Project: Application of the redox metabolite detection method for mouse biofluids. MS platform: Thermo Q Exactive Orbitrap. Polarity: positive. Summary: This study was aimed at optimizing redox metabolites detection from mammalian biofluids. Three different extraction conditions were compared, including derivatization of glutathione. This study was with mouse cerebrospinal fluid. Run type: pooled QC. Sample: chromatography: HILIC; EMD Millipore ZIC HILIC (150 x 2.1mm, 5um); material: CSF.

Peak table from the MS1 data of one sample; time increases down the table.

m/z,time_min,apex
244.932,1.39,5.3e4
496.420,1.39,4.1e4
860.767,1.39,2.5e4
929.834,1.42,5.8e4
863.786,1.42,3.8e4
410.186,1.42,3.6e4
629.553,1.42,3.5e4
464.143,1.42,2.4e4
339.311,1.45,9.1e4
853.801,1.45,3.9e4
251.046,1.45,3.3e4
138.091,1.45,3.2e4
392.373,1.45,3.1e4
135.080,1.45,3.0e4
752.514,1.45,2.9e4
472.363,1.45,2.9e4
378.261,1.45,2.8e4
520.485,1.45,2.3e4
124.112,1.45,2.2e4
123.080,1.45,2.1e4
614.482,1.47,4.4e4
892.829,1.47,4.0e4
200.201,1.47,3.5e4
344.892,1.47,2.9e4
422.337,1.47,2.8e4
317.149,1.47,2.8e4
284.294,1.47,2.7e4
326.146,1.47,2.6e4
205.137,1.47,2.2e4
250.891,1.50,4.7e4
180.159,1.50,4.3e4
294.263,1.50,3.0e4
710.628,1.50,2.8e4
238.099,1.50,2.8e4
769.709,1.52,3.3e4
780.706,1.52,2.9e4
136.112,1.52,2.6e4
489.359,1.55,3.9e4
236.059,1.55,3.6e4
138.103,1.55,3.0e4
